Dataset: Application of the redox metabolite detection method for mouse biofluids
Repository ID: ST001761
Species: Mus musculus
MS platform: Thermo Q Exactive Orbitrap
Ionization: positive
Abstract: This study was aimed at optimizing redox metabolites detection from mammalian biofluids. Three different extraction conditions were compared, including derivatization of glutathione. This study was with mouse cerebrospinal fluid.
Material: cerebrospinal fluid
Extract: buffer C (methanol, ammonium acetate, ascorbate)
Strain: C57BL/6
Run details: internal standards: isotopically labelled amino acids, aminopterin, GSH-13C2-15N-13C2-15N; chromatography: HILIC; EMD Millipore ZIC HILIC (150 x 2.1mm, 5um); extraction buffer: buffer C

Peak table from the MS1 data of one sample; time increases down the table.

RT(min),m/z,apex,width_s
6.42,379.098,9.9e4,9
6.42,274.103,9.2e4,36
6.42,194.048,9.1e4,8
6.42,279.058,6.5e4,11
6.42,258.060,6.3e4,17
6.42,199.071,5.6e4,8
6.42,340.113,5.6e4,17
6.42,104.053,5.4e4,9
6.42,129.066,5.2e4,14
6.42,315.118,4.9e4,35
6.42,168.069,4.8e4,9
6.42,176.038,4.7e4,6
6.42,380.082,4.4e4,12
6.42,140.044,4.2e4,9
6.42,90.055,4.1e4,17
6.42,246.060,3.7e4,14
6.42,84.044,3.4e4,24
6.42,471.105,3.2e4,17
6.42,169.061,3.0e4,9
6.42,170.045,2.7e4,12
6.45,124.063,5.6e4,8
6.45,160.060,5.4e4,18
6.45,113.023,5.1e4,14
6.45,188.055,4.6e4,17
6.45,195.076,3.8e4,35
6.45,119.081,3.3e4,15
6.45,175.079,3.3e4,26
6.45,427.098,2.6e4,6
6.45,122.096,2.6e4,18
6.45,355.116,2.4e4,17
6.47,232.081,1.2e5,36
6.47,318.950,1.2e5,9
6.47,186.944,4.3e4,6
6.50,351.043,4.9e4,9
6.50,177.055,3.0e4,48
6.50,905.833,2.8e4,35
6.52,329.061,1.4e5,14
6.52,384.978,1.0e5,12
6.52,222.097,7.5e4,56
6.52,201.050,6.6e4,12
6.52,386.119,4.6e4,27
6.52,205.082,4.5e4,65
6.52,191.111,4.5e4,146
6.52,148.097,2.4e4,9
6.55,138.055,1.3e5,29
6.55,184.108,8.1e4,35
6.55,392.118,6.5e4,15
6.55,422.337,4.2e4,98
6.55,278.074,3.8e4,15
6.55,328.077,3.8e4,17
6.55,144.065,3.5e4,53
6.55,598.987,3.2e4,8
6.55,489.360,2.9e4,20
6.55,359.108,2.9e4,11
6.55,135.003,2.7e4,12
6.55,183.102,2.7e4,23
6.55,154.086,2.6e4,26
6.55,173.119,2.5e4,14
6.55,118.065,2.0e4,8
6.57,878.812,3.2e4,33
6.57,125.096,2.6e4,24
6.60,266.074,1.3e5,26
6.60,212.164,2.2e4,11
6.65,158.045,3.3e4,23
6.65,131.118,3.1e4,11
6.65,471.105,3.0e4,51
6.65,874.782,2.6e4,9
6.65,275.258,2.5e4,9
6.67,250.086,6.7e4,177
6.67,321.093,5.9e4,24
6.67,347.108,4.9e4,23
6.67,416.101,4.4e4,29
6.67,211.180,3.5e4,41
6.67,245.160,3.4e4,12
6.67,186.160,3.0e4,8
6.67,124.039,2.9e4,30
6.67,75.093,2.9e4,17
6.67,273.253,2.9e4,17
6.67,214.253,2.7e4,18
6.67,322.258,2.6e4,12
6.67,270.315,2.6e4,12
6.70,205.118,3.4e4,15
6.70,160.024,2.8e4,12
6.72,367.143,5.3e4,24
6.72,176.001,3.7e4,18
6.72,267.058,3.6e4,17
6.72,931.849,2.6e4,17
6.72,101.107,2.5e4,12
6.72,196.126,2.1e4,15
6.75,195.061,4.6e4,23
6.75,260.087,3.5e4,8
6.75,139.075,2.6e4,15
6.75,324.128,2.6e4,12
6.75,253.103,2.5e4,9
6.75,280.162,2.3e4,20
6.77,282.119,1.2e5,26
6.77,294.081,7.7e4,18
6.77,665.015,7.0e4,21
6.77,144.987,5.4e4,38
6.77,554.980,4.6e4,23
6.77,413.082,4.4e4,15
6.77,316.063,3.3e4,11
6.77,176.055,3.2e4,15
6.77,198.112,3.0e4,38
6.77,302.134,2.8e4,15
6.77,147.076,2.7e4,45
6.77,449.293,2.6e4,20
6.80,214.071,1.3e5,35
6.80,146.045,1.2e5,29
6.80,245.076,9.9e4,17
6.80,194.048,7.5e4,20
6.80,415.211,6.6e4,140
6.80,186.076,6.3e4,56
6.80,185.056,5.3e4,17
6.80,312.362,4.8e4,83
6.80,190.972,4.7e4,23
6.80,432.237,4.5e4,94
6.80,223.092,3.6e4,12
6.80,285.200,3.5e4,53
6.80,143.040,3.5e4,78
6.80,240.180,3.2e4,30
6.80,99.055,3.1e4,18
6.80,150.128,2.9e4,17
6.80,230.066,2.6e4,14
6.80,319.284,2.2e4,17
6.82,466.981,5.5e4,21
6.82,160.097,2.8e4,9
6.82,206.102,2.7e4,14
6.82,429.012,2.3e4,11
6.85,279.180,2.9e4,26
6.85,138.091,2.4e4,17
6.87,325.064,8.9e4,14
6.87,340.971,7.7e4,21
6.87,275.258,2.6e4,9
6.90,207.062,4.8e4,20
6.90,187.071,3.6e4,53
6.90,477.397,3.4e4,30
6.90,236.059,3.3e4,33
6.90,280.150,3.2e4,18
6.90,224.186,2.5e4,8
6.90,759.221,2.5e4,8
6.90,109.101,2.4e4,14
6.92,181.061,1.4e5,14
6.92,202.119,1.3e5,30
6.92,276.090,1.3e5,35
6.92,151.050,9.8e4,15
6.92,74.098,7.9e4,20
6.92,169.061,7.3e4,15
6.92,186.185,3.4e4,100
6.92,621.439,3.4e4,72
6.92,153.066,3.2e4,8
6.92,304.066,3.0e4,14
6.92,292.114,2.9e4,26
6.92,120.089,2.5e4,29
6.95,404.235,2.6e4,15
6.95,168.065,2.3e4,14
6.97,293.195,2.4e4,14
7.00,590.425,3.0e4,17
7.00,168.150,2.3e4,24
7.02,243.170,8.0e4,17
7.02,319.051,5.1e4,20
7.02,409.085,4.6e4,44
7.02,162.998,3.5e4,36
7.02,115.112,3.4e4,17
7.02,229.081,3.2e4,12
7.02,173.119,2.7e4,14
7.02,489.360,2.5e4,15
7.05,307.113,9.2e4,20
7.05,129.102,7.8e4,18
7.05,291.082,7.4e4,27
7.05,244.079,7.0e4,30
7.05,315.079,6.9e4,65
7.05,203.139,6.5e4,17
7.05,158.045,3.4e4,15
7.05,355.284,3.0e4,44
7.05,211.169,2.6e4,8
7.05,155.010,2.5e4,6
7.05,214.253,2.3e4,15
7.07,72.081,9.4e4,27
7.07,103.039,7.2e4,20
7.07,130.086,5.4e4,38
7.07,175.071,4.9e4,17
7.07,291.118,4.3e4,15
7.07,270.217,4.2e4,41
7.07,123.097,3.5e4,12
7.07,261.121,3.2e4,27
7.07,300.069,3.2e4,11
7.07,120.061,2.6e4,12
7.07,322.258,2.6e4,21
7.07,493.350,2.4e4,17
7.10,84.044,8.5e4,23
7.10,228.050,5.1e4,20
7.10,85.028,3.4e4,17
7.10,107.070,3.1e4,60
7.10,272.074,2.8e4,12
7.12,344.058,5.7e4,24
7.12,196.980,5.5e4,29
7.12,208.093,4.6e4,18
7.12,196.022,3.4e4,12
7.12,75.093,3.1e4,14
7.12,185.117,2.9e4,12
7.15,322.076,1.4e5,33
7.15,128.953,1.4e5,24
7.15,428.093,5.7e4,15
7.15,291.253,2.9e4,42
7.15,128.071,2.7e4,26
7.15,273.253,2.7e4,14
7.15,378.357,2.5e4,9
7.15,173.201,2.5e4,14
7.18,173.092,1.2e5,11
7.18,127.087,1.2e5,6
7.18,284.098,8.7e4,23
7.18,149.071,7.5e4,6
7.18,224.083,6.4e4,8
7.18,306.081,6.1e4,38
7.18,148.097,5.0e4,35
7.18,258.080,4.6e4,15
7.18,146.081,4.4e4,21
7.18,113.071,4.3e4,17
7.18,204.123,4.1e4,12
7.18,131.118,4.1e4,23
7.18,361.124,3.7e4,27
7.18,175.043,3.6e4,29
7.18,112.051,3.3e4,12
7.18,275.258,3.3e4,8
7.18,144.066,3.0e4,8
7.18,614.482,3.0e4,18
7.18,304.066,2.8e4,12
7.18,166.086,2.3e4,8
7.18,123.080,2.1e4,20
7.20,221.111,1.3e5,8
7.20,155.118,9.0e4,8
7.20,279.058,8.7e4,15
7.20,165.087,5.0e4,29
7.20,129.066,4.1e4,23
7.20,167.107,3.9e4,318
7.20,156.987,3.8e4,30
7.20,158.118,3.4e4,71
7.20,142.086,3.3e4,48
7.20,74.060,3.2e4,98
7.20,153.102,3.0e4,8
7.20,99.055,2.8e4,41
7.20,240.180,2.8e4,15
7.20,109.101,2.6e4,17
7.23,299.084,1.0e5,21
7.23,521.381,3.3e4,17
7.23,328.077,2.9e4,15
7.23,226.097,2.7e4,9
7.25,261.048,4.4e4,27
7.25,194.102,3.9e4,9
7.25,188.129,3.2e4,59
7.28,140.126,1.3e5,9
7.28,186.196,7.7e4,8
7.28,285.058,6.6e4,18
7.28,143.118,3.3e4,44
7.28,125.096,2.6e4,27
7.28,111.055,2.4e4,30
7.30,90.091,9.6e4,32
7.30,245.065,8.8e4,26
7.30,259.092,6.0e4,27
7.30,150.998,5.0e4,12
7.30,246.060,4.8e4,30
7.30,269.074,3.5e4,20
7.30,452.394,3.3e4,36
7.30,124.039,3.1e4,18
7.30,138.091,3.0e4,17
7.30,172.141,2.9e4,11
7.30,405.300,2.7e4,11
7.30,120.089,2.6e4,12
7.33,308.133,8.0e4,32
7.33,368.070,3.9e4,17
7.33,493.408,3.9e4,45
7.33,400.096,3.6e4,26
7.33,612.181,3.5e4,26
7.33,82.014,3.0e4,15
7.33,232.031,2.9e4,20
7.35,327.103,9.0e4,18
7.35,240.109,5.7e4,27
7.35,122.080,5.3e4,15
7.35,226.159,3.3e4,6
7.35,177.055,3.3e4,18
7.38,140.118,3.3e4,48
7.38,280.162,3.0e4,32
7.38,168.138,2.6e4,12
7.40,115.123,1.3e5,65
7.40,162.040,1.1e5,20
7.40,119.034,7.0e4,18
7.40,122.089,6.6e4,14
7.40,197.975,5.5e4,24
7.40,225.196,3.4e4,77
7.40,285.200,3.0e4,14
7.40,115.112,3.0e4,17
7.40,118.068,2.9e4,20
7.40,139.075,2.8e4,8
7.40,183.101,2.4e4,12
7.43,346.088,1.0e5,20
7.43,378.113,8.5e4,32
7.43,380.241,5.2e4,158
7.43,465.033,4.7e4,9
7.43,180.113,3.0e4,32
7.43,242.124,2.3e4,12
7.45,422.195,8.2e4,21
7.45,121.087,4.6e4,15
7.45,175.071,3.2e4,20
7.45,124.089,3.1e4,8
7.45,366.114,2.9e4,12
7.45,388.393,2.6e4,26
7.48,450.022,1.0e5,24
7.48,173.081,5.0e4,21
7.48,285.071,4.7e4,53
7.48,122.088,4.4e4,11
7.48,255.037,3.6e4,9
7.48,257.026,3.4e4,8
7.48,181.061,3.2e4,14
7.48,126.091,2.8e4,15
7.48,203.139,2.8e4,11
7.50,220.081,1.3e5,26
7.50,127.076,1.1e5,18
7.50,123.044,9.9e4,14
7.50,156.074,8.4e4,15
7.50,147.044,5.8e4,17
7.50,348.103,4.7e4,23
7.50,399.146,4.7e4,14
7.50,388.096,4.3e4,21
7.50,277.179,3.9e4,20
7.50,164.055,3.8e4,42
7.50,144.096,3.4e4,12
7.50,122.096,3.4e4,74
7.50,211.169,3.3e4,23
7.50,311.108,3.1e4,24
7.50,355.284,3.1e4,38
7.50,450.041,3.1e4,17
7.50,289.273,3.0e4,89
7.50,464.143,2.9e4,42
7.50,234.097,2.9e4,35
7.50,252.123,2.9e4,27
7.50,139.087,2.8e4,12
7.50,112.076,2.7e4,11
7.53,130.067,1.4e5,18
7.53,241.154,1.0e5,26
7.53,296.085,5.9e4,27
7.53,168.069,5.5e4,24
7.53,377.119,4.6e4,18
7.53,119.049,4.3e4,12
7.53,114.066,4.0e4,9
7.53,409.085,4.0e4,29
7.53,144.175,2.7e4,32
7.55,662.063,6.0e4,18
7.55,212.103,5.7e4,20
7.55,253.179,4.5e4,178
7.55,172.097,3.5e4,77
7.55,445.119,2.9e4,29
7.60,271.023,4.7e4,24
7.60,235.030,2.9e4,15
7.60,197.056,2.9e4,9
7.60,160.181,2.8e4,8
7.63,277.040,6.3e4,29
7.63,132.065,4.7e4,20
7.63,360.101,3.4e4,20
7.63,443.021,3.4e4,17
7.63,315.118,3.3e4,15
7.63,465.012,2.9e4,14
7.63,338.119,2.8e4,11
7.65,146.081,1.2e5,17
7.65,307.065,6.9e4,23
7.65,364.136,4.8e4,115
7.65,201.087,4.7e4,17
7.65,476.321,4.4e4,83
7.65,614.482,4.1e4,20
7.65,312.050,4.0e4,23
7.65,218.066,3.8e4,21
7.65,184.108,3.4e4,18
7.65,535.265,2.9e4,14
7.68,277.102,1.3e5,29
7.68,215.066,1.2e5,21
7.68,251.988,1.1e5,27
7.68,379.098,1.1e5,23
7.68,253.082,1.0e5,30
7.68,296.072,9.3e4,24
7.68,143.081,7.7e4,24
7.68,171.076,6.9e4,26
7.68,341.059,6.8e4,17
7.68,202.119,5.6e4,59
7.68,373.025,5.1e4,14
7.68,401.080,5.0e4,15
7.68,374.119,4.6e4,14
7.68,236.076,3.9e4,17
7.68,218.987,3.8e4,12
7.68,153.066,3.4e4,29
7.68,169.122,3.3e4,12
7.68,358.200,3.1e4,11
7.68,137.071,3.0e4,11
7.68,684.611,2.8e4,48
7.68,118.068,2.7e4,23
7.68,135.080,2.7e4,8
7.70,351.043,1.4e5,14
7.70,319.076,1.2e5,18
7.70,322.103,9.3e4,18
7.70,229.081,4.1e4,21
7.70,556.441,4.0e4,53
